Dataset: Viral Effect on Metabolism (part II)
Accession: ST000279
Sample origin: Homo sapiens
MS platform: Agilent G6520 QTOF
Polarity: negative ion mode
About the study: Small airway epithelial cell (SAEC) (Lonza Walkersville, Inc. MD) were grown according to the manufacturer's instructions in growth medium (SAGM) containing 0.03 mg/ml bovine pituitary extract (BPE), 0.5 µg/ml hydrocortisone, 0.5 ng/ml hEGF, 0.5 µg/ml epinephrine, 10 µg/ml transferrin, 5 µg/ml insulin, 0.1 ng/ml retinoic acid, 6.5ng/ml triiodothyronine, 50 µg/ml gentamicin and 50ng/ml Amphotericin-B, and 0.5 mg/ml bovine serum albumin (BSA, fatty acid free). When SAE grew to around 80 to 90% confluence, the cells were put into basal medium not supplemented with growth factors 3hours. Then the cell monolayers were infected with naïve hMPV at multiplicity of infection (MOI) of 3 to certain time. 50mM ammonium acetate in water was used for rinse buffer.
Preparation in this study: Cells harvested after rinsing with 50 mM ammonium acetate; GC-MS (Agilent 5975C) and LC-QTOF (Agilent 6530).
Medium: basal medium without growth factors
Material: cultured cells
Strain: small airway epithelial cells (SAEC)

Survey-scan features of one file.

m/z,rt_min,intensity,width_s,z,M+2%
146.048,9.76,1.1e3,10,-,-
1107.001,9.78,3.0e3,50,-,-
1166.958,9.78,2.8e3,46,-,-
789.965,9.78,1.9e3,50,-,-
676.043,9.78,1.9e3,59,-,-
704.753,9.78,1.6e3,40,-,-
587.074,9.78,1.6e3,37,-,-
702.756,9.78,1.5e3,38,-,-
199.804,9.78,1.5e3,98,-,-
706.750,9.78,1.3e3,37,-,-
494.901,9.78,1.2e3,38,-,-
847.921,9.78,1.1e3,45,-,-
761.248,9.78,1.1e3,6,-,-
359.012,9.78,1.0e3,6,-,-
506.030,9.78,9.8e2,29,-,-
1007.058,9.78,9.8e2,69,-,-
1164.961,9.79,2.5e3,47,-,-
644.797,9.79,2.5e3,40,-,-
492.906,9.79,2.3e3,51,-,-
270.797,9.79,2.2e3,42,-,-
266.803,9.79,2.1e3,39,-,-
529.115,9.79,1.8e3,5,-,-
1198.670,9.79,1.1e3,27,-,-
548.863,9.79,1.1e3,22,-,-
764.708,9.79,1.1e3,38,-,-
1024.792,9.79,9.9e2,39,-,-
289.000,9.79,9.8e2,8,-,-
588.836,9.81,3.0e3,45,-,-
732.005,9.81,2.8e3,51,-,-
209.076,9.81,2.0e3,44,-,-
695.022,9.81,1.8e3,49,-,-
1105.004,9.81,1.7e3,50,-,-
648.792,9.81,1.3e3,44,-,-
522.282,9.81,1.0e3,17,-,-
272.794,9.81,1.0e3,30,-,-
936.126,9.83,1.5e3,22,1,-
687.020,9.83,1.4e3,78,-,-
456.199,9.83,1.4e3,43,-,-
211.072,9.83,1.2e3,22,-,-
1108.005,9.83,1.1e3,26,-,-
185.994,9.84,3.5e3,51,-,-
792.956,9.84,2.3e3,51,-,-
585.076,9.84,1.4e3,33,-,-
486.896,9.84,1.3e3,55,-,-
789.194,9.84,1.3e3,40,-,-
447.182,9.84,1.2e3,14,-,-
473.922,9.84,1.0e3,47,-,-
819.206,9.86,2.9e3,78,-,-
413.966,9.86,2.7e3,55,-,-
734.997,9.86,2.1e3,53,-,-
1168.955,9.86,2.0e3,45,-,-
322.078,9.86,1.6e3,21,-,-
494.963,9.86,1.1e3,6,-,-
908.059,9.86,9.9e2,11,-,-
210.840,9.86,9.7e2,17,-,-
527.122,9.88,2.3e3,21,-,-
529.120,9.88,1.7e3,4,-,-
416.966,9.88,1.5e3,16,-,-
437.006,9.88,1.5e3,29,-,-
1109.999,9.88,1.0e3,50,-,-
506.029,9.88,9.7e2,12,-,-
280.981,9.89,1.7e3,26,-,-
251.069,9.89,1.1e3,10,-,-
804.937,9.89,9.6e2,22,-,-
432.948,9.91,3.0e3,52,-,-
435.005,9.91,2.1e3,23,-,-
490.905,9.91,1.8e3,52,-,-
1107.235,9.91,1.1e3,15,-,-
231.062,9.93,2.3e3,32,-,-
469.928,9.93,1.6e3,44,-,-
787.198,9.93,1.5e3,24,-,-
731.236,9.93,1.4e3,12,-,-
416.971,9.93,1.4e3,10,-,-
217.083,9.93,1.3e3,13,-,-
447.179,9.93,1.3e3,14,-,-
934.128,9.94,3.0e3,64,-,-
318.036,9.94,2.3e3,39,-,-
573.099,9.94,1.1e3,13,-,-
559.125,9.96,2.6e3,77,-,-
729.239,9.96,2.4e3,34,-,-
750.983,9.96,1.3e3,41,-,-
504.033,9.96,1.2e3,13,-,-
845.156,9.96,1.1e3,31,-,-
744.976,9.96,1.1e3,30,-,-
847.151,9.96,1.1e3,31,-,-
499.366,9.96,1.1e3,9,-,-
518.929,9.96,1.0e3,32,-,-
148.981,9.98,2.5e3,41,-,-
1195.203,9.98,2.2e3,65,1,-
1194.209,9.98,1.7e3,64,-,-
994.080,9.98,1.6e3,54,-,-
436.942,9.98,1.3e3,52,-,-
810.944,9.98,1.1e3,26,-,-
647.029,9.98,9.7e2,13,-,-
1191.209,9.99,3.4e3,64,1,-
434.945,9.99,3.0e3,56,-,-
409.060,9.99,2.2e3,13,-,-
446.074,9.99,1.9e3,58,-,-
322.077,9.99,1.4e3,6,-,-
187.991,9.99,1.4e3,28,-,-
467.017,9.99,1.1e3,16,-,-
221.013,10.01,1.7e3,21,-,-
752.985,10.01,1.6e3,22,-,-
516.934,10.01,1.5e3,26,-,-
378.983,10.01,1.5e3,53,-,-
456.991,10.01,1.1e3,36,-,-
459.053,10.03,3.5e3,36,-,-
1010.027,10.03,3.2e3,71,1,-
695.029,10.03,2.1e3,21,-,-
465.019,10.03,1.4e3,11,-,-
460.971,10.03,1.3e3,39,-,-
955.105,10.03,1.3e3,8,-,-
697.026,10.03,1.2e3,19,-,-
168.966,10.03,1.1e3,28,-,-
458.976,10.04,2.5e3,19,-,-
693.028,10.04,2.4e3,40,-,-
721.052,10.04,1.8e3,12,-,-
931.360,10.04,1.7e3,52,-,-
222.937,10.04,1.2e3,30,-,-
779.008,10.04,1.2e3,8,-,-
639.100,10.04,1.0e3,13,-,-
1013.064,10.04,1.0e3,8,-,-
253.217,10.06,3.1e3,10,-,-
940.002,10.06,2.4e3,4,-,-
429.044,10.06,2.3e3,13,-,-
719.065,10.06,2.2e3,5,-,-
241.217,10.06,2.0e3,123,-,-
119.135,10.06,1.8e3,268,-,-
897.151,10.06,1.8e3,6,-,-
706.152,10.06,1.5e3,27,-,-
491.141,10.06,1.5e3,29,-,-
480.957,10.06,1.3e3,11,-,-
489.061,10.06,1.3e3,8,-,-
667.139,10.06,1.3e3,7,-,-
461.050,10.06,1.3e3,36,-,-
689.117,10.06,1.1e3,11,-,-
777.019,10.06,1.1e3,10,-,-
691.979,10.06,9.9e2,7,-,-
422.995,10.08,3.3e3,17,-,-
637.086,10.08,3.2e3,8,-,-
483.018,10.08,2.2e3,7,-,-
337.235,10.08,2.1e3,61,-,-
190.992,10.08,1.4e3,14,-,-
233.057,10.08,1.4e3,32,-,-
667.144,10.08,1.3e3,9,-,-
513.032,10.08,1.2e3,12,-,-
599.089,10.08,1.2e3,5,-,-
431.039,10.08,1.1e3,12,-,-
1041.064,10.08,1.1e3,8,-,-
461.114,10.08,1.0e3,7,-,-
453.090,10.09,3.1e3,13,-,-
359.024,10.09,2.7e3,18,-,-
895.148,10.09,2.4e3,10,-,-
481.034,10.09,2.1e3,16,-,-
253.031,10.09,1.7e3,18,-,-
659.113,10.09,1.6e3,22,-,-
881.024,10.09,1.5e3,699,-,-
979.138,10.09,1.4e3,9,-,-
741.037,10.09,1.4e3,4,-,-
417.060,10.09,1.2e3,7,-,-
1155.228,10.09,1.2e3,9,-,-
751.218,10.09,1.1e3,14,-,-
1157.231,10.09,1.1e3,8,-,-
253.071,10.09,1.1e3,7,-,-
780.034,10.09,1.1e3,8,-,-
448.065,10.09,9.9e2,7,-,-
193.008,10.11,3.1e3,15,-,-
683.075,10.11,2.6e3,11,-,-
515.164,10.11,1.4e3,4,-,-
172.023,10.11,1.0e3,5,-,-
751.227,10.11,1.0e3,10,-,-
921.187,10.13,2.9e3,9,1,63
393.067,10.13,2.6e3,14,-,-
663.088,10.13,2.5e3,35,-,-
477.050,10.13,1.8e3,11,-,-
705.059,10.13,1.6e3,18,-,-
1169.453,10.13,1.2e3,26,-,-
111.006,10.13,1.1e3,14,-,-
713.168,10.13,1.1e3,6,-,-
631.166,10.14,3.1e3,12,-,-
1097.270,10.14,2.3e3,21,1,70
1181.258,10.14,1.7e3,21,1,72
715.149,10.14,1.5e3,12,-,-
965.135,10.14,1.3e3,22,-,-
599.094,10.14,1.2e3,12,-,-
891.243,10.14,1.1e3,11,-,-
617.104,10.14,1.1e3,8,-,-
455.075,10.14,9.7e2,7,-,-
419.067,10.16,1.6e3,7,-,-
691.185,10.16,1.2e3,7,-,-
619.091,10.16,1.2e3,12,-,-
713.174,10.16,1.1e3,5,-,-
249.034,10.18,1.4e3,19,-,-
479.183,10.18,1.2e3,24,-,-
235.181,10.18,1.2e3,6,-,-
869.263,10.18,1.1e3,12,-,-
427.030,10.18,9.7e2,8,-,-
781.229,10.19,3.7e3,7,-,-
345.016,10.19,3.0e3,12,-,-
199.170,10.19,1.4e3,177,-,-
439.048,10.19,1.1e3,8,-,-
708.133,10.19,1.1e3,7,-,-
694.267,10.19,9.7e2,14,-,-
432.088,10.21,1.9e3,10,-,-
337.104,10.21,1.6e3,19,-,-
879.180,10.21,1.2e3,16,-,-
286.104,10.21,1.2e3,18,-,-
462.996,10.21,1.1e3,13,-,-
405.138,10.21,1.1e3,10,-,-
595.136,10.21,1.0e3,7,-,-
671.164,10.21,9.7e2,14,-,-
662.171,10.23,2.6e3,13,1,-
953.346,10.23,1.4e3,32,-,-
262.072,10.23,1.2e3,7,-,-
172.009,10.23,1.1e3,6,-,-
270.945,10.23,9.9e2,8,-,-
492.998,10.23,9.8e2,9,-,-
743.176,10.24,3.3e3,32,-,-
908.265,10.24,2.3e3,17,-,-
909.380,10.24,1.6e3,48,-,-
975.311,10.24,1.3e3,8,-,-
693.265,10.26,2.7e3,32,-,-
795.202,10.26,1.5e3,34,-,-
492.989,10.26,1.1e3,17,-,-
1169.261,10.26,1.0e3,8,-,-
509.062,10.26,1.0e3,7,-,-
424.080,10.28,3.2e3,39,-,-
335.068,10.28,3.1e3,36,-,-
275.044,10.28,2.1e3,7,-,-
322.084,10.28,2.0e3,31,-,-
209.069,10.28,1.5e3,47,-,-
931.154,10.28,1.2e3,28,-,-
537.158,10.28,1.1e3,13,-,-
922.233,10.28,1.0e3,18,-,-
730.115,10.28,9.6e2,5,-,-
177.036,10.29,2.9e3,12,-,-
840.253,10.29,1.9e3,25,-,-
989.181,10.29,1.6e3,29,-,-
236.077,10.29,1.5e3,16,-,-
946.219,10.29,1.4e3,26,-,-
650.302,10.29,1.4e3,43,-,-
510.996,10.29,1.2e3,10,-,-
686.142,10.31,2.5e3,36,-,-
518.184,10.31,1.8e3,23,-,-
426.064,10.31,1.2e3,41,-,-
709.119,10.31,1.1e3,26,-,-
587.084,10.33,2.6e3,36,-,-
871.130,10.33,1.0e3,11,-,-
455.166,10.34,2.4e3,42,-,-
774.223,10.34,1.1e3,32,-,-
969.195,10.34,1.1e3,13,-,-
271.086,10.34,1.0e3,22,-,-
404.093,10.34,1.0e3,26,-,-
765.160,10.36,2.7e3,29,-,-
241.092,10.36,2.5e3,40,-,-
470.117,10.36,1.8e3,36,-,-
515.169,10.36,1.7e3,17,-,-
825.177,10.36,1.4e3,29,-,-
799.226,10.36,1.3e3,26,-,-
947.210,10.36,1.2e3,19,-,-
975.325,10.36,1.1e3,18,-,-
388.816,10.36,1.1e3,20,-,-
1181.268,10.36,1.0e3,10,-,-
1049.189,10.36,1.0e3,23,-,-
866.463,10.36,9.6e2,17,-,-
729.103,10.38,2.8e3,37,-,-
715.245,10.38,2.0e3,33,-,-
417.070,10.38,1.8e3,34,-,-
235.182,10.38,1.6e3,18,-,-
744.179,10.38,1.2e3,29,-,-
211.061,10.38,1.2e3,14,-,-
174.105,10.38,1.1e3,16,-,-
1121.313,10.38,1.1e3,27,-,-
945.216,10.39,3.6e3,31,-,-
1020.333,10.39,3.3e3,38,1,-
967.194,10.39,2.5e3,24,1,-
849.143,10.39,2.4e3,34,-,-
1147.276,10.39,1.8e3,32,-,-
201.029,10.39,1.6e3,30,-,-
1027.221,10.39,1.6e3,26,-,-
262.073,10.39,1.4e3,27,-,-
371.093,10.39,1.4e3,11,-,-
690.390,10.39,1.4e3,20,-,-
821.205,10.39,1.0e3,21,-,-
694.276,10.39,9.8e2,10,-,-
343.073,10.41,3.4e3,38,-,-
451.162,10.41,2.4e3,44,-,-
801.216,10.41,2.0e3,30,-,-
390.116,10.41,1.9e3,39,-,-
253.074,10.41,1.2e3,41,-,-
841.247,10.41,1.2e3,20,-,-
633.296,10.41,1.0e3,14,-,-
1033.303,10.43,1.9e3,37,1,51
506.084,10.43,1.5e3,16,-,-
439.052,10.43,1.4e3,29,-,-
623.136,10.43,1.3e3,27,-,-
776.138,10.43,1.0e3,8,-,-
775.233,10.43,9.9e2,20,-,-
773.221,10.44,2.6e3,36,-,-
479.180,10.44,1.3e3,24,-,-
581.170,10.46,3.7e3,31,-,-
501.170,10.46,2.9e3,69,-,-
605.132,10.46,2.0e3,33,-,-
172.004,10.46,1.4e3,24,-,-
485.098,10.46,1.3e3,38,-,-
1169.263,10.46,1.2e3,15,-,-
280.102,10.46,1.0e3,20,-,-
337.052,10.48,3.3e3,41,-,-
281.098,10.48,2.3e3,28,-,-
236.079,10.48,1.7e3,21,-,-
515.159,10.48,1.6e3,17,-,-
909.267,10.48,1.1e3,12,-,-
1139.261,10.48,9.7e2,30,-,-
766.163,10.48,9.6e2,29,-,-
908.248,10.49,2.4e3,18,-,-
687.120,10.49,2.0e3,25,-,-
514.143,10.49,1.6e3,34,-,-
649.192,10.49,1.6e3,38,1,-
708.124,10.49,1.5e3,29,-,-
313.080,10.49,1.4e3,41,-,-
754.159,10.49,1.2e3,9,-,-
1190.288,10.49,1.0e3,25,-,-
670.177,10.51,3.0e3,36,-,-
1146.281,10.51,2.4e3,31,-,-
435.123,10.51,2.0e3,42,-,-
595.146,10.51,1.3e3,18,-,-
205.061,10.51,1.2e3,13,-,-
969.178,10.51,1.0e3,15,-,-
535.124,10.53,2.4e3,39,-,-
923.163,10.53,1.4e3,28,-,-
456.196,10.53,1.4e3,36,-,-
901.169,10.53,1.1e3,25,-,-
258.986,10.53,1.0e3,8,-,-
886.200,10.54,2.9e3,33,1,27
684.159,10.54,2.1e3,34,-,-
1189.243,10.54,1.6e3,31,-,-
871.122,10.54,1.5e3,27,-,-
301.065,10.54,1.4e3,8,-,-
789.120,10.56,2.6e3,36,-,-
929.162,10.56,2.2e3,32,-,-
129.090,10.56,1.3e3,81,-,-
730.107,10.56,1.1e3,25,-,-
850.143,10.56,1.0e3,26,-,-
1030.012,10.58,1.8e3,1070,-,-
909.178,10.58,1.6e3,34,-,-
633.297,10.58,1.5e3,23,-,-
315.044,10.58,1.2e3,16,-,-
527.161,10.58,1.2e3,11,-,-
411.056,10.59,3.5e3,42,-,-
1013.145,10.59,3.0e3,31,-,-
811.101,10.59,1.5e3,29,-,-
672.372,10.59,1.3e3,41,-,-
676.356,10.59,1.2e3,38,-,-
1058.210,10.59,9.8e2,21,-,-
716.397,10.59,9.7e2,20,-,-
671.068,10.61,2.2e3,41,-,-
1035.124,10.61,2.1e3,26,-,-
641.091,10.61,1.7e3,16,-,-
813.085,10.61,1.7e3,36,-,-
448.045,10.61,1.7e3,36,-,-
1036.199,10.61,1.1e3,6,-,-
605.999,10.61,1.1e3,73,-,-
275.048,10.63,3.0e3,34,-,-
991.166,10.63,2.6e3,33,1,26
130.045,10.63,1.7e3,56,-,-
492.100,10.63,1.5e3,37,-,-
692.160,10.63,1.4e3,40,-,-
292.038,10.63,1.3e3,10,-,-
715.409,10.63,1.3e3,31,-,-
619.119,10.63,1.2e3,23,-,-
651.038,10.63,1.2e3,8,-,-
670.359,10.63,1.0e3,19,-,-
747.055,10.63,9.7e2,8,-,-
689.398,10.64,3.2e3,41,-,-
863.491,10.64,3.0e3,39,1,-
357.038,10.64,2.3e3,28,-,-
688.372,10.64,2.0e3,40,-,-
463.067,10.64,2.0e3,36,-,-
717.398,10.64,2.0e3,41,1,84
281.249,10.64,1.4e3,13,-,-
661.093,10.64,1.4e3,8,-,-
671.173,10.64,1.3e3,29,-,-
732.418,10.64,1.3e3,28,-,-
776.143,10.64,1.3e3,18,-,-
1119.117,10.64,1.2e3,11,-,-
1010.043,10.64,9.9e2,11,-,-
793.054,10.66,3.0e3,15,1,-
359.031,10.66,2.1e3,18,-,-
705.389,10.66,1.7e3,38,1,-
663.077,10.66,1.7e3,16,-,-
745.419,10.66,1.6e3,26,1,66
691.387,10.66,1.5e3,17,-,-
377.046,10.66,1.4e3,14,-,-
798.125,10.66,1.4e3,23,-,-
523.035,10.66,1.2e3,33,-,-
703.383,10.66,1.2e3,36,-,-
441.034,10.66,1.1e3,32,-,-
611.044,10.68,2.9e3,18,-,-
419.052,10.68,2.6e3,37,-,-
859.031,10.68,2.3e3,15,-,-
